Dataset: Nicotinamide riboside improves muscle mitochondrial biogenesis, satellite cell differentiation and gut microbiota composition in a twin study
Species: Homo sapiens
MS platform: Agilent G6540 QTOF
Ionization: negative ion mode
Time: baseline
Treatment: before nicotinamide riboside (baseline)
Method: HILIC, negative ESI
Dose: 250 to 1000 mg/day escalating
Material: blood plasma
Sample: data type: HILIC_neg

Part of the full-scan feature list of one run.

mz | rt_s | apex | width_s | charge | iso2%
585.000 | 310 | 9.5e2 | 24 | - | -
644.996 | 310 | 9.5e2 | 11 | - | -
555.000 | 310 | 8.9e2 | 48 | - | -
250.997 | 310 | 8.2e2 | 6 | - | -
540.996 | 311 | 1.0e3 | 43 | - | -
396.993 | 311 | 9.6e2 | 12 | - | -
518.993 | 311 | 8.3e2 | 13 | - | -
460.987 | 311 | 8.3e2 | 7 | - | -
298.994 | 312 | 1.1e3 | 37 | - | -
552.990 | 312 | 1.0e3 | 9 | - | -
266.991 | 312 | 8.7e2 | 8 | - | -
619.003 | 312 | 8.5e2 | 52 | - | -
708.998 | 312 | 8.1e2 | 17 | - | -
240.991 | 312 | 1.1e3 | 21 | - | -
338.993 | 312 | 9.5e2 | 16 | - | -
346.994 | 312 | 9.1e2 | 4 | - | -
288.993 | 312 | 9.0e2 | 10 | - | -
561.002 | 312 | 8.5e2 | 8 | - | -
378.995 | 312 | 8.2e2 | 15 | - | -
300.992 | 313 | 1.2e3 | 20 | - | -
462.999 | 313 | 1.0e3 | 18 | - | -
466.996 | 313 | 8.8e2 | 7 | - | -
352.994 | 313 | 8.7e2 | 10 | - | -
350.994 | 314 | 1.2e3 | 31 | - | -
537.005 | 314 | 9.6e2 | 7 | - | -
520.999 | 314 | 9.1e2 | 35 | - | -
416.996 | 314 | 9.0e2 | 36 | - | -
534.996 | 314 | 8.8e2 | 17 | - | -
400.999 | 314 | 8.5e2 | 12 | - | -
332.997 | 314 | 1.1e3 | 8 | - | -
344.981 | 314 | 1.1e3 | 5 | - | -
262.993 | 314 | 1.1e3 | 22 | - | -
647.000 | 314 | 9.5e2 | 34 | - | -
499.000 | 314 | 8.9e2 | 33 | - | -
815.003 | 314 | 8.1e2 | 11 | - | -
340.998 | 315 | 1.2e3 | 10 | - | -
248.055 | 315 | 1.0e3 | 4 | - | -
314.991 | 315 | 9.9e2 | 35 | - | -
312.990 | 315 | 9.1e2 | 13 | - | -
612.999 | 315 | 8.7e2 | 34 | - | -
482.996 | 315 | 8.7e2 | 11 | - | -
470.995 | 315 | 8.5e2 | 15 | - | -
567.002 | 315 | 8.5e2 | 10 | - | -
606.997 | 315 | 8.5e2 | 10 | - | -
453.002 | 315 | 8.5e2 | 6 | - | -
801.000 | 315 | 8.5e2 | 13 | - | -
651.004 | 315 | 8.4e2 | 20 | - | -
511.000 | 315 | 8.4e2 | 15 | - | -
442.993 | 315 | 8.3e2 | 10 | - | -
580.997 | 315 | 8.3e2 | 31 | - | -
672.998 | 315 | 8.3e2 | 26 | - | -
560.997 | 315 | 8.1e2 | 25 | - | -
568.994 | 315 | 8.1e2 | 5 | - | -
591.004 | 315 | 8.0e2 | 4 | - | -
394.987 | 315 | 1.3e3 | 6 | - | -
334.993 | 315 | 1.2e3 | 12 | - | -
480.995 | 315 | 1.1e3 | 21 | - | -
438.996 | 315 | 1.1e3 | 44 | - | -
420.993 | 315 | 1.0e3 | 9 | - | -
635.002 | 315 | 1.0e3 | 21 | - | -
322.995 | 315 | 9.4e2 | 20 | - | -
444.980 | 315 | 9.3e2 | 10 | - | -
599.001 | 315 | 8.7e2 | 26 | - | -
516.993 | 315 | 8.5e2 | 9 | - | -
664.994 | 315 | 8.3e2 | 4 | - | -
400.995 | 316 | 1.1e3 | 26 | - | -
502.995 | 316 | 1.0e3 | 9 | - | -
432.995 | 316 | 9.5e2 | 18 | - | -
518.987 | 316 | 8.0e2 | 4 | - | -
508.992 | 317 | 1.0e3 | 35 | - | -
330.982 | 317 | 9.4e2 | 7 | - | -
582.997 | 317 | 9.1e2 | 17 | - | -
667.000 | 317 | 9.0e2 | 9 | - | -
578.997 | 317 | 8.8e2 | 6 | - | -
851.013 | 317 | 8.6e2 | 9 | - | -
118.993 | 317 | 1.2e3 | 17 | - | -
280.985 | 317 | 1.1e3 | 11 | - | -
694.985 | 317 | 9.5e2 | 8 | - | -
346.998 | 317 | 8.3e2 | 10 | - | -
505.000 | 318 | 1.0e3 | 42 | - | -
386.991 | 318 | 9.9e2 | 18 | - | -
398.995 | 318 | 9.3e2 | 23 | - | -
436.999 | 318 | 9.0e2 | 15 | - | -
494.981 | 318 | 9.0e2 | 8 | - | -
173.006 | 318 | 9.0e2 | 9 | - | -
318.994 | 318 | 8.9e2 | 12 | - | -
314.992 | 318 | 8.5e2 | 9 | - | -
368.994 | 318 | 1.2e3 | 25 | - | -
149.046 | 318 | 1.1e3 | 13 | - | -
307.082 | 318 | 8.5e2 | 11 | - | -
228.991 | 318 | 8.3e2 | 14 | - | -
458.993 | 319 | 1.1e3 | 30 | - | -
452.995 | 319 | 1.1e3 | 17 | - | -
384.996 | 319 | 9.4e2 | 28 | - | -
455.002 | 319 | 9.1e2 | 5 | - | -
380.991 | 319 | 8.4e2 | 5 | - | -
168.991 | 319 | 8.4e2 | 5 | - | -
484.993 | 319 | 8.1e2 | 10 | - | -
434.995 | 320 | 1.2e3 | 17 | - | -
516.998 | 320 | 1.0e3 | 17 | - | -
689.005 | 320 | 1.0e3 | 8 | - | -
254.990 | 320 | 9.8e2 | 16 | - | -
538.994 | 320 | 9.1e2 | 27 | - | -
176.998 | 320 | 1.2e3 | 13 | - | -
274.993 | 320 | 9.4e2 | 11 | - | -
661.008 | 320 | 8.8e2 | 18 | - | -
341.003 | 321 | 1.3e3 | 5 | - | -
394.980 | 321 | 1.2e3 | 7 | - | -
404.992 | 321 | 1.1e3 | 9 | - | -
372.999 | 321 | 1.0e3 | 12 | - | -
530.997 | 321 | 9.5e2 | 12 | - | -
382.997 | 321 | 9.4e2 | 37 | - | -
731.008 | 321 | 8.9e2 | 9 | - | -
546.996 | 321 | 8.8e2 | 21 | - | -
94.995 | 321 | 1.2e3 | 15 | - | -
433.000 | 321 | 1.1e3 | 11 | - | -
423.002 | 321 | 1.1e3 | 26 | - | -
348.994 | 321 | 9.7e2 | 24 | - | -
323.000 | 321 | 9.3e2 | 3 | - | -
284.997 | 321 | 9.0e2 | 7 | - | -
460.998 | 321 | 8.5e2 | 13 | - | -
648.997 | 321 | 8.4e2 | 16 | - | -
366.997 | 321 | 8.2e2 | 20 | - | -
480.995 | 321 | 8.1e2 | 8 | - | -
296.997 | 322 | 1.2e3 | 21 | - | -
465.005 | 322 | 9.7e2 | 12 | - | -
655.000 | 322 | 9.6e2 | 23 | - | -
370.998 | 322 | 9.1e2 | 19 | - | -
632.997 | 322 | 8.4e2 | 5 | - | -
402.998 | 323 | 1.2e3 | 17 | - | -
426.985 | 323 | 1.2e3 | 6 | - | -
601.014 | 323 | 1.1e3 | 5 | - | -
514.996 | 323 | 1.1e3 | 20 | - | -
286.993 | 323 | 1.0e3 | 17 | - | -
466.996 | 323 | 1.0e3 | 20 | - | -
587.003 | 323 | 9.5e2 | 12 | - | -
646.996 | 323 | 9.2e2 | 9 | - | -
218.032 | 323 | 9.2e2 | 14 | - | -
465.000 | 323 | 8.9e2 | 17 | - | -
609.006 | 323 | 8.3e2 | 8 | - | -
697.003 | 323 | 8.3e2 | 26 | - | -
537.003 | 323 | 8.0e2 | 6 | - | -
324.993 | 323 | 1.3e3 | 25 | - | -
71.014 | 323 | 1.2e3 | 13 | - | -
61.988 | 323 | 1.2e3 | 13 | - | -
1033.989 | 323 | 1.2e3 | 24 | - | -
502.999 | 323 | 1.1e3 | 23 | - | -
302.989 | 323 | 1.0e3 | 6 | - | -
572.996 | 323 | 9.7e2 | 44 | - | -
488.993 | 323 | 9.3e2 | 32 | - | -
192.990 | 323 | 9.3e2 | 21 | - | -
362.994 | 323 | 9.2e2 | 12 | - | -
677.000 | 323 | 9.2e2 | 15 | - | -
626.993 | 323 | 9.2e2 | 6 | - | -
448.991 | 323 | 8.7e2 | 13 | - | -
107.035 | 323 | 8.3e2 | 6 | - | -
290.999 | 323 | 8.2e2 | 16 | - | -
710.998 | 323 | 8.0e2 | 14 | - | -
130.993 | 324 | 1.2e3 | 23 | - | -
532.997 | 324 | 1.1e3 | 17 | - | -
338.997 | 324 | 1.1e3 | 10 | - | -
242.052 | 324 | 9.6e2 | 10 | - | -
562.999 | 324 | 9.5e2 | 23 | - | -
444.989 | 324 | 9.4e2 | 6 | - | -
364.995 | 324 | 8.6e2 | 3 | - | -
728.999 | 324 | 8.5e2 | 19 | - | -
670.997 | 324 | 8.2e2 | 22 | - | -
579.003 | 324 | 8.0e2 | 7 | - | -
500.998 | 325 | 1.3e3 | 22 | - | -
581.000 | 325 | 1.1e3 | 6 | - | -
408.990 | 325 | 9.7e2 | 11 | - | -
605.000 | 325 | 9.6e2 | 38 | - | -
510.998 | 325 | 8.0e2 | 4 | - | -
490.995 | 325 | 1.2e3 | 31 | - | -
418.994 | 325 | 1.1e3 | 24 | - | -
470.998 | 325 | 1.0e3 | 14 | - | -
712.999 | 325 | 8.6e2 | 22 | - | -
570.999 | 325 | 8.5e2 | 32 | - | -
629.005 | 325 | 8.4e2 | 11 | - | -
631.004 | 325 | 8.2e2 | 13 | - | -
727.001 | 325 | 8.2e2 | 83 | - | -
489.000 | 325 | 8.2e2 | 7 | - | -
295.055 | 326 | 1.2e3 | 13 | - | -
473.001 | 326 | 1.2e3 | 31 | - | -
336.992 | 326 | 1.2e3 | 35 | - | -
344.986 | 326 | 1.1e3 | 10 | - | -
190.995 | 326 | 9.1e2 | 6 | - | -
715.001 | 326 | 8.7e2 | 18 | - | -
476.988 | 326 | 8.3e2 | 6 | - | -
513.003 | 326 | 8.3e2 | 9 | - | -
644.993 | 326 | 8.3e2 | 6 | - | -
556.997 | 326 | 8.2e2 | 3 | - | -
300.996 | 326 | 8.2e2 | 5 | - | -
594.995 | 326 | 8.0e2 | 4 | - | -
226.995 | 326 | 1.2e3 | 23 | - | -
400.990 | 326 | 1.2e3 | 9 | - | -
482.998 | 326 | 1.1e3 | 15 | - | -
424.995 | 326 | 1.1e3 | 7 | - | -
388.997 | 326 | 1.0e3 | 31 | - | -
428.997 | 326 | 9.9e2 | 14 | - | -
